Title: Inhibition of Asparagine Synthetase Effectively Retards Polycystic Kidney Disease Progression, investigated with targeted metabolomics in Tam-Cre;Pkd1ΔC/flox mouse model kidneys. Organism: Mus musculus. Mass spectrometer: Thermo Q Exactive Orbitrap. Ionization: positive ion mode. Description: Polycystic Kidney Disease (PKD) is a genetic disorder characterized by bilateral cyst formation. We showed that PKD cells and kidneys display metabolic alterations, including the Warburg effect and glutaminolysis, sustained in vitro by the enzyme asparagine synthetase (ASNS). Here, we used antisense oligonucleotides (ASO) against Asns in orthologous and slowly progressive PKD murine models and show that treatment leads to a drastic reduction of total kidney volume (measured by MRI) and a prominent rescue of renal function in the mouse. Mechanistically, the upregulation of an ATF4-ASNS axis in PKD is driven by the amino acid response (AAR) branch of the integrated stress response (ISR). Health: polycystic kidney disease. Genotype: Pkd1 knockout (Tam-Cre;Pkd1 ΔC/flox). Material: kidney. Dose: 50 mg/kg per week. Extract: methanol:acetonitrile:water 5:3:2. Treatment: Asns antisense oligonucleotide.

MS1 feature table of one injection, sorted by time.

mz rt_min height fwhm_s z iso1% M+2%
371.131 1.84 1.4e5 1 - - -
449.624 1.84 1.3e5 1 - - -
331.138 1.84 1.0e5 2 - - -
591.369 1.84 9.3e4 1 - - -
681.111 1.84 6.4e4 3 - - -
199.097 1.84 6.4e4 7 - - -
211.169 1.84 6.2e4 2 - - -
113.096 1.84 4.1e5 1 - - -
448.211 1.84 2.4e5 1 - - -
491.299 1.84 2.1e5 1 3 103 -
539.329 1.84 2.0e5 1 - - -
505.974 1.84 1.9e5 1 3 83 -
541.335 1.84 1.8e5 1 - - -
509.977 1.84 1.7e5 1 - - -
123.117 1.84 1.7e5 2 - - -
535.325 1.84 1.7e5 1 3 104 -
169.122 1.84 1.7e5 4 - - -
550.335 1.84 1.6e5 1 - - -
822.560 1.84 1.6e5 2 - - -
567.027 1.84 1.5e5 1 - - -
476.623 1.84 1.5e5 1 - - -
495.636 1.84 1.5e5 1 - - -
524.653 1.84 1.4e5 1 - - -
681.361 1.84 1.3e5 2 - - -
778.555 1.84 1.3e5 3 - - -
520.985 1.84 1.3e5 1 - - -
273.076 1.84 1.3e5 1 - - -
246.116 1.84 1.3e5 1 - - -
523.336 1.84 1.2e5 1 - - -
174.185 1.84 1.2e5 1 - - -
538.011 1.84 1.2e5 1 - - -
583.355 1.84 1.2e5 1 - - -
430.331 1.84 1.2e5 2 - - -
290.160 1.84 1.1e5 2 - - -
274.201 1.84 1.1e5 1 - - -
939.638 1.84 1.0e5 2 - - -
526.325 1.84 9.7e4 1 - - -
532.335 1.84 9.5e4 1 - - -
891.457 1.84 9.2e4 2 - - -
891.356 1.84 8.3e4 2 - - -
488.309 1.84 7.5e4 1 - - -
761.987 1.84 6.7e4 2 - - -
155.992 1.84 5.7e4 5 - - -
226.144 1.85 2.8e5 2 - - -
330.228 1.85 2.5e5 1 - - -
362.254 1.85 2.0e5 2 - - -
227.128 1.85 1.6e5 2 - - -
398.254 1.85 1.4e5 1 - - -
891.657 1.85 1.4e5 2 - - -
291.101 1.85 1.1e5 2 - - -
296.129 1.85 1.1e5 1 - - -
436.160 1.85 9.9e4 1 - - -
286.201 1.85 9.4e4 1 - - -
365.193 1.85 9.1e4 2 - - -
940.211 1.85 8.8e4 3 - - -
681.236 1.85 8.5e4 3 - - -
234.206 1.85 8.4e4 1 - - -
731.165 1.85 7.4e4 2 - - -
329.159 1.85 4.3e5 89 - - -
245.138 1.85 3.3e5 2 - - -
285.131 1.85 2.6e5 1 - - -
172.097 1.85 1.9e5 2 - - -
239.139 1.85 1.9e5 1 - - -
257.168 1.85 1.7e5 2 - - -
345.227 1.85 1.6e5 1 - - -
290.178 1.85 1.3e5 1 - - -
244.096 1.85 1.2e5 1 - - -
155.107 1.85 9.1e4 14 - - -
247.111 1.85 8.8e4 1 - - -
323.139 1.85 8.5e4 1 - - -
232.191 1.85 8.4e4 1 - - -
308.963 1.85 8.0e4 2 - - -
295.115 1.85 7.9e4 1 - - -
257.981 1.85 7.5e4 1 - - -
230.139 1.85 7.3e4 3 - - -
822.810 1.85 7.2e4 4 - - -
195.138 1.85 6.9e4 12 - - -
242.139 1.85 6.7e4 2 - - -
216.123 1.86 2.4e5 1 - - -
287.233 1.86 2.1e5 1 - - -
186.112 1.86 1.9e5 1 - - -
367.226 1.86 1.7e5 1 - - -
272.033 1.86 1.4e5 2 - - -
304.157 1.86 1.2e5 2 - - -
169.086 1.86 1.2e5 6 - - -
308.153 1.86 1.1e5 1 - - -
444.296 1.86 7.2e4 1 - - -
213.112 1.86 7.2e4 4 - - -
255.120 1.86 6.9e4 2 - - -
270.042 1.86 6.7e4 1 - - -
233.092 1.86 8.0e5 1 1 15 -
165.076 1.86 6.2e5 1 - - -
349.989 1.86 1.8e5 2 - - -
402.285 1.86 1.3e5 1 - - -
197.551 1.86 8.3e4 1 - - -
316.175 1.86 6.8e4 1 - - -
133.052 1.86 6.3e4 1 - - -
217.425 1.86 6.2e4 3 - - -
246.134 1.86 5.5e4 1 - - -
299.149 1.87 9.8e5 1 1 17 -
321.131 1.87 9.4e5 1 1 17 7
379.211 1.87 6.4e5 1 1 23 -
332.243 1.87 4.1e5 1 - - -
166.106 1.87 4.0e5 1 - - -
315.144 1.87 3.7e5 1 - - -
135.081 1.87 2.4e5 1 - - -
112.520 1.87 1.6e5 4 - - -
172.133 1.87 1.5e5 2 - - -
184.133 1.87 1.0e5 2 - - -
337.126 1.87 9.1e4 1 - - -
129.055 1.87 7.8e4 2 - - -
187.096 1.87 7.4e4 10 - - -
147.065 1.87 6.9e4 1 - - -
202.144 1.87 6.7e4 1 - - -
288.217 1.87 1.4e6 1 1 17 -
400.269 1.87 4.7e5 1 - - -
209.154 1.87 1.9e5 1 - - -
486.227 1.87 1.2e5 1 - - -
297.133 1.87 1.0e5 1 - - -
112.518 1.87 9.5e4 5 - - -
208.097 1.87 8.8e4 2 - - -
220.097 1.87 7.9e4 1 - - -
287.129 1.87 7.0e4 2 - - -
383.204 1.87 6.7e4 5 - - -
211.144 1.87 6.6e4 2 - - -
248.168 1.88 9.5e5 1 1 12 -
288.633 1.88 2.6e5 2 - - -
441.246 1.88 2.0e5 3 - - -
231.141 1.88 2.0e5 1 - - -
290.142 1.88 1.4e5 1 - - -
412.321 1.88 1.4e5 1 - - -
221.686 1.88 9.8e4 1 - - -
244.154 1.88 9.4e4 3 - - -
377.196 1.88 9.0e4 1 - - -
300.217 1.88 8.6e4 1 - - -
315.137 1.88 7.5e4 1 - - -
286.635 1.88 6.2e4 1 2 59 -
295.152 1.88 5.9e4 3 - - -
287.633 1.88 5.6e5 3 2 35 -
111.519 1.88 4.9e5 15 - - -
245.092 1.88 3.8e5 1 - - -
97.515 1.88 3.3e5 17 - - -
170.060 1.88 2.6e5 1 - - -
539.249 1.88 1.9e5 1 - - -
200.143 1.88 1.8e5 1 - - -
289.631 1.88 9.9e4 2 - - -
178.991 1.88 7.7e4 15 - - -
171.101 1.88 6.2e4 12 - - -
225.149 1.88 5.7e4 7 - - -
113.964 1.89 1.3e6 17 1 3 -
425.215 1.89 6.9e5 42 1 25 -
174.112 1.89 5.9e5 1 - - -
218.139 1.89 3.6e5 1 - - -
546.356 1.89 2.3e5 2 1 36 -
303.058 1.89 2.0e5 8 - - -
247.108 1.89 1.3e5 2 - - -
287.146 1.89 1.2e5 1 - - -
517.303 1.89 9.3e4 3 - - -
295.212 1.89 8.8e4 1 - - -
200.128 1.89 7.8e4 1 - - -
399.162 1.89 7.7e4 1 - - -
129.091 1.89 7.1e4 2 - - -
359.170 1.89 6.4e4 1 - - -
87.004 1.89 6.2e4 7 - - -
273.167 1.89 8.3e5 2 1 14 -
270.170 1.89 4.5e5 1 - - -
251.185 1.89 4.4e5 2 - - -
402.285 1.89 2.8e5 1 - - -
542.322 1.89 2.5e5 3 1 31 -
373.274 1.89 2.1e5 1 - - -
361.222 1.89 1.8e5 87 - - -
68.994 1.89 1.1e5 15 - - -
157.988 1.89 1.1e5 16 - - -
255.207 1.89 8.1e4 1 - - -
116.524 1.89 7.8e4 9 - - -
223.169 1.89 7.2e4 1 - - -
95.086 1.89 6.9e4 2 - - -
146.081 1.89 6.5e4 8 - - -
130.086 1.89 6.3e4 10 - - -
267.120 1.89 6.1e4 6 - - -
360.274 1.89 6.0e4 2 - - -
137.133 1.89 9.9e5 2 1 11 -
188.201 1.89 6.6e5 1 - - -
127.112 1.89 4.2e5 2 - - -
284.058 1.89 2.2e5 1 - - -
90.008 1.89 1.8e5 6 - - -
112.528 1.89 1.7e5 67 - - -
391.284 1.89 1.0e5 1 - - -
286.058 1.89 9.6e4 1 - - -
260.131 1.89 8.1e4 2 - - -
111.969 1.89 7.9e4 14 - - -
132.066 1.89 5.7e4 4 - - -
267.196 1.89 5.7e4 3 - - -
81.070 1.90 1.9e5 2 - - -
237.149 1.90 1.9e5 2 - - -
222.693 1.90 1.8e5 1 - - -
316.145 1.90 1.6e5 1 - - -
126.972 1.90 1.3e5 8 - - -
243.088 1.90 1.2e5 1 - - -
229.144 1.90 7.8e4 2 - - -
105.520 1.90 7.3e4 9 - - -
213.149 1.90 6.6e4 10 - - -
174.957 1.90 6.5e4 5 - - -
135.117 1.90 5.9e4 3 - - -
155.143 1.90 5.5e4 2 - - -
206.081 1.90 7.4e5 2 1 15 -
90.507 1.90 6.8e5 12 - - -
202.217 1.90 4.7e5 1 - - -
218.121 1.90 4.6e5 2 - - -
482.361 1.90 4.3e5 5 1 25 -
198.149 1.90 3.7e5 1 - - -
131.049 1.90 3.3e5 1 - - -
488.242 1.90 2.7e5 1 - - -
216.159 1.90 2.5e5 1 - - -
131.974 1.90 2.2e5 68 - - -
97.065 1.90 2.2e5 2 - - -
314.233 1.90 2.2e5 2 - - -
238.141 1.90 2.0e5 1 - - -
480.278 1.90 1.8e5 3 1 41 -
636.387 1.90 1.4e5 4 1 42 -
269.136 1.90 1.3e5 2 - - -
339.142 1.90 1.1e5 2 - - -
239.139 1.90 1.0e5 1 - - -
312.217 1.90 7.8e4 2 - - -
302.232 1.90 7.6e4 2 - - -
334.186 1.90 7.2e4 2 - - -
201.112 1.90 7.2e4 4 - - -
293.136 1.90 7.0e4 4 - - -
533.326 1.90 6.9e4 1 - - -
334.274 1.90 6.8e4 2 - - -
181.086 1.90 6.6e4 3 - - -
91.009 1.90 6.3e4 3 - - -
259.154 1.90 6.0e4 6 - - -
131.904 1.90 5.8e4 4 - - -
262.238 1.91 4.8e5 1 - - -
516.299 1.91 2.9e5 3 - - -
91.505 1.91 2.7e5 15 - - -
158.190 1.91 1.6e5 1 - - -
257.157 1.91 1.3e5 1 - - -
498.289 1.91 1.3e5 2 - - -
327.217 1.91 1.2e5 2 - - -
282.910 1.91 8.5e4 40 - - -
291.196 1.91 8.3e4 3 - - -
194.617 1.91 7.7e4 1 - - -
128.107 1.91 7.4e4 5 - - -
272.149 1.91 7.3e4 1 - - -
538.281 1.91 6.9e4 2 - - -
224.988 1.91 5.5e4 8 - - -
115.964 1.91 4.1e5 11 - - -
358.259 1.91 4.0e5 2 1 25 -
99.014 1.91 4.0e5 11 - - -
388.226 1.91 2.0e5 2 - - -
77.999 1.91 1.6e5 10 - - -
380.243 1.91 9.7e4 1 - - -
141.091 1.91 9.3e4 9 - - -
180.990 1.91 7.8e4 12 - - -
286.165 1.91 7.5e4 2 - - -
133.975 1.91 7.0e4 9 - - -
69.070 1.91 6.2e4 3 - - -
260.222 1.92 2.2e5 1 - - -
244.227 1.92 1.9e5 2 - - -
261.127 1.92 1.2e5 2 - - -
227.164 1.92 8.1e4 4 - - -
181.122 1.92 8.1e4 12 - - -
309.206 1.92 6.6e4 2 - - -
267.157 1.92 6.3e4 3 - - -
345.227 1.92 3.4e5 1 - - -
158.986 1.92 2.4e5 13 - - -
229.141 1.92 2.2e5 3 - - -
88.509 1.92 1.9e5 13 - - -
110.519 1.92 1.4e5 21 - - -
194.154 1.92 1.4e5 2 - - -
199.169 1.92 1.3e5 2 - - -
330.163 1.92 7.7e4 83 - - -
181.988 1.92 7.4e4 10 - - -
360.274 1.93 5.8e5 1 - - -
156.991 1.93 5.2e5 13 - - -
302.305 1.93 1.6e5 2 - - -
335.022 1.93 1.4e5 3 - - -
279.120 1.93 1.2e5 1 - - -
404.210 1.93 9.7e4 1 - - -
269.139 1.93 9.4e4 10 - - -
514.283 1.93 8.9e4 2 - - -
167.055 1.93 8.0e4 1 - - -
400.252 1.93 7.7e4 2 - - -
100.040 1.93 7.4e4 10 - - -
110.522 1.93 7.8e5 19 - - -
109.023 1.93 5.2e5 14 - - -
113.017 1.93 5.1e5 12 - - -
384.274 1.93 3.3e5 1 - - -
117.960 1.93 1.8e5 11 - - -
334.132 1.93 1.6e5 1 - - -
255.065 1.93 1.2e5 2 - - -
395.257 1.93 1.1e5 1 - - -
328.248 1.93 9.5e4 1 - - -
153.993 1.93 8.7e4 11 - - -
526.258 1.93 8.5e4 2 - - -
188.128 1.93 6.5e4 2 - - -
149.045 1.93 6.3e4 2 - - -
316.248 1.93 1.1e6 1 1 16 -
276.199 1.93 8.1e5 1 1 14 -
382.259 1.93 8.0e5 1 1 23 -
359.327 1.93 7.9e5 1 1 22 -
114.073 1.93 5.0e5 8 - - -
331.209 1.93 4.2e5 2 - - -
309.227 1.93 3.7e5 2 - - -
315.264 1.93 3.5e5 1 - - -
375.322 1.93 2.2e5 1 - - -
89.060 1.93 1.6e5 2 - - -
119.528 1.93 1.1e5 13 - - -
202.016 1.93 7.5e4 2 - - -
259.173 1.93 7.2e4 1 - - -
650.403 1.93 6.8e4 4 - - -
375.235 1.93 5.7e4 1 - - -
182.985 1.94 1.0e6 16 - - -
502.293 1.94 5.3e5 2 1 23 -
107.070 1.94 3.9e5 2 - - -
300.199 1.94 3.1e5 1 - - -
112.520 1.94 2.7e5 5 - - -
349.258 1.94 1.5e5 2 - - -
140.996 1.94 1.5e5 6 - - -
235.701 1.94 1.2e5 2 - - -
112.967 1.94 8.7e4 9 - - -
464.314 1.94 7.9e4 5 - - -
151.056 1.94 7.8e4 1 - - -
313.237 1.94 7.7e4 2 - - -
186.222 1.94 7.1e4 1 - - -
418.250 1.94 5.6e4 3 - - -
145.122 1.94 6.6e5 2 - - -
212.165 1.94 6.5e5 1 - - -
230.175 1.94 4.7e5 1 - - -
98.014 1.94 3.9e5 13 - - -
288.181 1.94 2.5e5 1 - - -
454.329 1.94 2.0e5 2 - - -
552.403 1.94 1.4e5 8 - - -
124.087 1.94 1.3e5 8 - - -
310.162 1.94 8.9e4 2 - - -
260.132 1.94 8.2e4 1 - - -
215.128 1.94 8.1e4 2 - - -
285.076 1.94 7.7e4 2 - - -
101.096 1.94 7.4e4 3 - - -
226.217 1.94 6.6e4 4 - - -
142.123 1.94 6.3e4 3 - - -
402.263 1.94 6.3e4 5 - - -
300.290 1.94 5.5e4 1 - - -
318.279 1.95 6.7e5 4 1 23 -
109.522 1.95 5.5e5 12 - - -
118.528 1.95 3.0e5 15 - - -
367.209 1.95 3.0e5 2 - - -
538.387 1.95 2.5e5 6 1 31 -
195.993 1.95 2.0e5 15 - - -
252.157 1.95 1.1e5 1 - - -
257.136 1.95 1.1e5 2 - - -
155.993 1.95 7.4e4 4 - - -
327.217 1.95 2.1e5 2 - - -
313.285 1.95 2.0e5 1 - - -
570.356 1.95 2.0e5 2 1 35 -
207.159 1.95 1.7e5 2 - - -
251.162 1.95 1.5e5 2 - - -
211.169 1.95 1.4e5 2 - - -
167.999 1.95 1.3e5 12 - - -
321.298 1.95 1.2e5 6 - - -
143.959 1.95 9.3e4 11 - - -
401.217 1.95 8.5e4 1 - - -
283.190 1.95 7.4e4 3 - - -
344.215 1.95 6.4e4 10 - - -
482.324 1.96 4.2e5 4 1 27 -
89.008 1.96 2.2e5 15 - - -
347.222 1.96 8.7e4 1 - - -
242.175 1.96 8.3e4 1 - - -
133.530 1.96 6.6e4 4 - - -
111.522 1.96 7.1e5 13 - - -
342.264 1.96 4.5e5 2 1 24 -
415.202 1.96 3.8e5 1 - - -
528.274 1.96 2.0e5 2 - - -
349.237 1.96 1.1e5 1 - - -
143.107 1.96 1.1e5 4 - - -
179.064 1.96 6.7e4 3 - - -
242.121 1.96 6.7e4 1 - - -
492.816 1.96 6.0e4 7 - - -
197.117 1.96 5.9e4 8 - - -
232.137 1.97 9.7e5 2 1 10 -
386.290 1.97 4.5e5 2 1 25 -
233.078 1.97 1.3e5 1 - - -
205.060 1.97 1.3e5 1 - - -
271.274 1.97 1.1e5 1 - - -
152.995 1.97 1.0e5 18 - - -
508.340 1.97 9.9e4 2 - - -
165.991 1.97 9.2e4 11 - - -
268.063 1.97 7.8e4 1 - - -
125.096 1.97 7.1e4 7 - - -
239.164 1.97 6.6e4 7 - - -
183.078 1.97 7.0e5 1 - - -
302.215 1.97 5.0e5 1 - - -
369.352 1.97 2.5e5 12 1 32 -
240.232 1.97 1.9e5 1 - - -
129.128 1.97 1.2e5 2 - - -
401.761 1.97 1.0e5 5 - - -
175.090 1.97 8.5e4 82 - - -
187.126 1.97 7.8e4 14 - - -
